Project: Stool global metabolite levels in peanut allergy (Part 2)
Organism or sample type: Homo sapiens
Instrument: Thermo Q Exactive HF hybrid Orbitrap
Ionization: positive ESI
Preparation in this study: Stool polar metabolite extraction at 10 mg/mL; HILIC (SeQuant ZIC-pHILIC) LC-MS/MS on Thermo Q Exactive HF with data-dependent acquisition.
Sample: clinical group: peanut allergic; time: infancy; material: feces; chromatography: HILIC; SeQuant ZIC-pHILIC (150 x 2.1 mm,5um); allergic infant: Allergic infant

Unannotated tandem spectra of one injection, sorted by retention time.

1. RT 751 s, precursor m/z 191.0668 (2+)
Product m/z	Int.
145.061	100
76.040	73
70.030	61
74.024	43
191.066	35
88.040	16
84.082	12
110.072	7
140.556	6
156.029	5
182.585	5
78.430	4
82.053	4
82.085	4

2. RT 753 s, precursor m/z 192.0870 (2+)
Product m/z	Int.
192.087	100
112.040	77
111.045	56
146.027	48
174.076	30
156.066	28
139.039	17
60.045	14
65.039	14
138.055	11
93.034	9
58.996	9
157.050	9
88.040	9
100.022	8
110.061	7
114.056	3
83.050	3
97.029	3
146.064	3

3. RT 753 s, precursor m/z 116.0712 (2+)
Product m/z	Int.
70.066	100
98.061	34
116.071	33
56.050	15
55.019	15

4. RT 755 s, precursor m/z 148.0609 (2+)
Product m/z	Int.
84.045	100
105.066	83
88.040	59
131.045	34
102.056	29
85.040	29
130.050	27
59.061	15
148.061	9
56.050	9
60.045	7

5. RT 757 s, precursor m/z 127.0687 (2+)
Product m/z	Int.
96.045	100
127.069	60
70.066	50
194.082	46
193.097	34
95.037	12
176.071	9
113.071	9
106.058	8
72.082	4
78.846	4
122.060	4
73.064	4

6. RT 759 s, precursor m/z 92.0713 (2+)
Product m/z	Int.
74.061	100
92.071	43
56.050	13
69.650	5
72.583	5
79.030	5
79.035	5
72.631	5
75.641	5
69.654	4
96.229	4
107.884	4
66.894	4
72.577	4
79.128	4

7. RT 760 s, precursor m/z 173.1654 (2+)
Product m/z	Int.
173.165	100
86.097	74
156.139	71
72.082	13
103.124	7
100.076	4
71.050	3
94.340	3
78.695	3
57.071	3

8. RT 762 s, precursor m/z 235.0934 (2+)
Product m/z	Int.
86.097	100
148.061	16
60.045	12
235.093	8
84.045	7
74.061	6
58.066	6
217.082	4

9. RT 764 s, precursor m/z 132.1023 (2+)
Product m/z	Int.
86.097	100
132.102	5

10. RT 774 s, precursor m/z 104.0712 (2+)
Product m/z	Int.
87.045	100
86.061	30
69.034	25
104.071	15
58.066	11

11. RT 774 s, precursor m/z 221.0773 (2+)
Product m/z	Int.
106.050	100
60.045	95
203.066	62
130.050	55
70.030	54
221.077	46
175.071	33
74.024	33
88.040	27
162.076	10
134.044	10
157.061	9
186.040	9
103.163	8
78.003	8
78.013	7
107.875	7
93.575	7
85.253	7
58.933	7
131.910	6
78.062	6

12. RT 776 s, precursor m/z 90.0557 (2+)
Product m/z	Int.
72.082	100
73.085	88
90.056	58
75.614	16
78.934	16
75.590	15
72.471	15
78.908	15
86.244	15
69.567	14
72.476	13
72.498	13
82.484	11
86.273	11
70.700	11
79.130	11
64.419	11
66.795	11
86.267	10
72.645	10
82.479	10
94.678	10

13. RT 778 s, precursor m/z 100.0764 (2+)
Product m/z	Int.
100.076	100
56.050	19
82.066	4
83.086	1
78.901	1
72.082	1
107.882	1
72.469	1
55.055	1
69.527	1
75.580	1
72.449	1
72.557	1
75.608	1
77.946	1
69.541	1
78.883	1
69.566	1
86.386	1
78.925	1
82.472	1
78.931	1

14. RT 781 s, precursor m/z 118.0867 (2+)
Product m/z	Int.
101.060	100
55.055	70
72.082	70
100.076	53
118.087	50
56.050	42
83.050	18
59.050	15
82.066	13

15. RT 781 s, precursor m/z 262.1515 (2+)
Product m/z	Int.
262.151	100
70.066	23
227.066	18
84.045	15
244.094	12
175.119	10
60.045	10
133.061	9
245.125	7
84.081	5
158.093	5
130.061	5
60.057	4
112.087	3
226.082	3
116.071	3
181.062	3
209.056	3
244.139	2
72.081	2
74.025	1
56.050	1

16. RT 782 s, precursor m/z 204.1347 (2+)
Product m/z	Int.
84.081	100
204.134	61
129.102	60
147.113	22
187.108	19
130.087	17
186.124	14
141.102	7
101.108	4
78.130	4

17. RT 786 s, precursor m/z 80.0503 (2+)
Product m/z	Int.
80.050	100
53.039	2

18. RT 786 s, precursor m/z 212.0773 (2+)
Product m/z	Int.
58.066	100
72.082	79
123.011	74
90.092	54
88.076	37
168.068	25
59.050	20
97.029	18
70.066	14
141.019	12
71.014	12

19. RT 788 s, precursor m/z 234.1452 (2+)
Product m/z	Int.
84.082	100
234.145	95
129.102	49
147.113	33
60.045	22
216.134	15
130.087	15
101.108	9
217.118	6
199.108	4
144.993	4

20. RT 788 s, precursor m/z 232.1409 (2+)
Product m/z	Int.
232.141	100
70.066	31
215.114	11
158.092	8
116.071	7
100.051	6
175.120	6
84.081	4
112.087	4
172.108	4
173.093	4
72.081	4
60.057	4
198.088	2
77.817	2
115.087	2
129.103	1
77.785	1
197.103	1
71.050	1
161.129	1
85.084	1

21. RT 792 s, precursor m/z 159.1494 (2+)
Product m/z	Int.
142.123	100
72.082	49
159.149	43
71.050	7
100.076	5

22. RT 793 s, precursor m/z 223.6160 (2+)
Product m/z	Int.
181.595	100
84.081	76
196.600	59
187.596	57
81.046	34
110.072	28
300.363	21
95.061	13
134.581	12
154.235	9
284.174	9
182.223	8
373.322	8
184.479	8
122.234	8
205.606	8
129.103	8
69.854	8
70.692	8
202.098	8
167.352	8
72.570	7

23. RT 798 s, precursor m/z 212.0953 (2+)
Product m/z	Int.
212.095	100
58.066	5
72.082	4
123.011	4
90.092	3
97.029	2
88.076	2
168.069	1
59.050	1
71.013	1
141.018	1
70.066	1

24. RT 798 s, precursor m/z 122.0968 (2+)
Product m/z	Int.
105.070	100
79.055	6

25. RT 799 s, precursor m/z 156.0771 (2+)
Product m/z	Int.
110.072	100
156.077	40
83.061	15
95.061	8
93.045	8

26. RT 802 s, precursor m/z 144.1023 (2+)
Product m/z	Int.
144.102	100
126.092	10
82.066	8
81.071	6
109.065	5
108.081	4
98.061	3
79.055	3
97.029	2
80.050	1
81.633	1
78.117	1
68.050	1
78.186	1
96.212	1
55.055	1
81.735	1
78.164	1
91.055	1
108.676	1
78.218	1
78.122	1

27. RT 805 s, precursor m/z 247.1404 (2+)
Product m/z	Int.
247.140	100
70.066	53
116.071	15
132.077	11
133.097	10
159.077	8
158.093	8
229.130	6
115.087	5
202.119	5
114.067	3
115.051	2
72.082	2

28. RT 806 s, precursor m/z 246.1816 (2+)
Product m/z	Int.
246.181	100
229.155	16
84.081	14
146.165	7
72.082	6
112.112	5
58.066	4
172.097	4
100.040	4
189.123	2
129.139	2
154.087	2
101.024	1
70.066	1
73.029	1
79.119	1
55.055	1
79.113	1
84.045	1
107.871	1
72.668	1
82.742	1

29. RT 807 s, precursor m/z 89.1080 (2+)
Product m/z	Int.
72.082	100

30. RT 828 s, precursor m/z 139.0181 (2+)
Product m/z	Int.
56.966	100
79.064	26
72.082	25
79.039	23
107.873	23
86.611	22
72.615	22
75.900	19
54.124	19
82.615	18
77.940	18
122.097	17
79.238	17
86.412	16
75.714	15
110.255	15
94.868	15
72.792	15
119.192	15
69.712	15
129.026	14
57.262	14

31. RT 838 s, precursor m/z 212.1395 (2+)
Product m/z	Int.
195.113	100
212.139	39
70.066	20
58.066	18
72.082	13
98.061	12
125.071	11
123.011	11
90.092	11
167.118	8
88.076	6

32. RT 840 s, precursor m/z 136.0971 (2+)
Product m/z	Int.
136.097	100
118.087	44
55.055	32
100.076	30
83.050	26
60.045	18
56.051	18
101.060	10
57.034	9
75.244	7
77.934	7
78.553	7
85.859	7
91.055	6
107.873	6
85.785	6
132.426	6
82.066	6
89.937	5
75.067	5
82.098	5
94.273	5

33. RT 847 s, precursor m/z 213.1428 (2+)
Product m/z	Int.
196.116	100
213.143	33
70.066	11
71.069	8
98.061	7
99.064	6
126.075	5
168.121	5

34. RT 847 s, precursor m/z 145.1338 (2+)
Product m/z	Int.
128.107	100
72.082	50
145.134	33
86.061	9
153.148	5
121.967	4

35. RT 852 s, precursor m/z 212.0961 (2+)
Product m/z	Int.
195.113	100
212.095	21
70.066	15
98.061	9
125.071	9
167.118	5

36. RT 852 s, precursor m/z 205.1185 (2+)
Product m/z	Int.
84.081	100
130.086	81
205.118	35
142.086	11
56.050	5

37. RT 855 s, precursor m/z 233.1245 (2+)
Product m/z	Int.
233.125	100
128.071	21
60.057	17
70.066	13
174.076	10
216.098	8
100.076	8
71.050	8
130.098	7
84.082	6
72.081	2
77.932	2
78.427	2
85.716	2
130.087	2
121.771	1
82.066	1
89.992	1
112.087	1
85.863	1
245.516	1
78.387	1

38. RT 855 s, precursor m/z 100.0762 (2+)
Product m/z	Int.
100.076	100
56.050	14
82.066	5
83.086	2
55.055	2
72.082	1
69.360	1
78.701	1
85.861	1
75.388	1
78.706	1
77.933	1
78.743	1
78.646	1
104.085	1
78.860	1
72.354	1
86.079	1
107.863	1
78.895	1
82.157	1
75.451	1

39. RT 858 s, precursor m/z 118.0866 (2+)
Product m/z	Int.
72.082	100
101.060	50
55.055	37
100.076	18
118.087	17
56.051	14
83.050	11
59.050	6
78.231	4
85.500	4
85.473	4
86.356	4

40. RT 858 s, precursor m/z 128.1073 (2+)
Product m/z	Int.
128.107	100
86.061	23
72.082	15
74.061	9
57.034	9
82.066	8
55.055	7
78.482	2
77.934	2
86.353	2
78.429	2
58.928	2
75.176	2
54.121	2
75.204	2
78.477	1
78.512	1
78.586	1
72.109	1
85.774	1
78.526	1
120.416	1

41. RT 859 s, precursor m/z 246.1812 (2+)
Product m/z	Int.
246.181	100
229.155	14
84.081	13
58.066	7
72.081	5
146.165	5
112.112	5
100.040	4
129.139	3
172.098	3
154.087	2
84.045	2
189.124	2
228.171	2
101.024	2
73.029	1
55.055	1
98.061	1
85.915	1
70.066	1
82.163	1
125.060	1

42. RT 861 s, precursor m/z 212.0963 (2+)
Product m/z	Int.
195.113	100
70.066	14
98.061	8
212.095	7
125.071	7
167.118	4

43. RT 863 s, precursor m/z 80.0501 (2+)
Product m/z	Int.
80.050	100
53.039	1

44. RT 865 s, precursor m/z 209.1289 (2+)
Product m/z	Int.
209.129	100
70.066	23
125.071	13
84.082	7
154.074	4
181.134	3
153.066	2
121.615	2
67.055	2
98.060	1

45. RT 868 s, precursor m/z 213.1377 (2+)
Product m/z	Int.
196.116	100
70.066	11
71.069	7
126.075	5
98.061	5
99.064	5
168.122	4

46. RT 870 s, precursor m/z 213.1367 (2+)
Product m/z	Int.
196.116	100
70.066	11
71.069	7
98.061	6
126.075	5
99.064	4

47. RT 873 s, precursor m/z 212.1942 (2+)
Product m/z	Int.
195.113	100
70.066	15
98.061	11
125.071	9
167.118	5

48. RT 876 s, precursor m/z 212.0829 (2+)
Product m/z	Int.
195.113	100
70.066	11
98.061	6
125.071	6

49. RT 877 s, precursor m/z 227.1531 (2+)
Product m/z	Int.
210.132	100
70.066	31
71.069	17
126.075	13
125.071	12
84.082	8
85.085	7
155.077	7
154.074	5

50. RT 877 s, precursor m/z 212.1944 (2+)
Product m/z	Int.
195.113	100
70.066	17
98.061	10
125.071	9
167.118	5

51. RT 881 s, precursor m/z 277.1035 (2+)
Product m/z	Int.
84.045	100
259.093	83
241.082	47
130.050	27
148.061	20
56.050	10
102.056	10
213.087	8
277.103	6
195.076	6

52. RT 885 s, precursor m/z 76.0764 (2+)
Product m/z	Int.
58.066	100
76.077	10

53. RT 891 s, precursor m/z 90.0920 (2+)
Product m/z	Int.
72.082	100
90.092	37
79.167	6
72.704	6
75.832	6
67.005	6
79.162	6
69.770	5
72.709	5
86.526	5
72.659	5
99.652	5
82.721	5
94.961	5
55.056	4
69.765	4
75.828	4

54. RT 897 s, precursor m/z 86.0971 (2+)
Product m/z	Int.
86.097	100
69.071	11
78.838	2
69.034	2
75.520	2
72.426	2
69.481	2
72.378	2
82.378	2
66.695	1
78.809	1
72.373	1
58.932	1
94.573	1
66.704	1
75.493	1
78.863	1
77.828	1
75.447	1
77.784	1
72.473	1
75.545	1

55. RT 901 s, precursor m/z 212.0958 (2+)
Product m/z	Int.
195.113	100
212.095	19
70.066	18
98.061	11
125.071	11
167.118	5

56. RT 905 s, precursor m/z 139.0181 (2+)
Product m/z	Int.
56.966	100
79.139	16
154.364	15
75.827	14
86.533	14
82.816	13
75.944	13
58.930	13
86.598	12
79.200	12
94.998	12
90.829	12
75.777	12
70.935	12
67.220	12
75.899	12
82.701	12
82.791	12
54.122	11
76.046	11
75.889	11
84.888	10

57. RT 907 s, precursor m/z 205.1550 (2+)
Product m/z	Int.
205.155	100
146.081	24
128.071	21
60.082	20
130.123	18
100.077	14
84.081	13
83.050	11
188.129	8
56.050	4
82.066	3
78.993	3
71.050	3
96.215	3
142.123	3
94.826	3
82.600	3
79.046	3
154.171	3
75.717	3
77.936	3
75.667	2

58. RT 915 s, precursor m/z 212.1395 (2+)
Product m/z	Int.
195.113	100
212.139	29
70.066	20
98.061	12
125.071	11
167.118	6

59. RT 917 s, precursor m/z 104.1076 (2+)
Product m/z	Int.
104.108	100
60.082	20
87.045	5
58.066	4
86.061	1
69.034	1

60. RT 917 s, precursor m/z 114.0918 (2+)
Product m/z	Int.
114.092	100
72.082	6
72.045	5
69.071	5
79.055	4
55.055	2
96.082	2
68.050	2
75.374	2
72.305	2
60.045	1
90.100	1
75.434	1
78.730	1
58.934	1
75.314	1
99.106	1
97.066	1
77.940	1
66.629	1
78.683	1
78.690	1
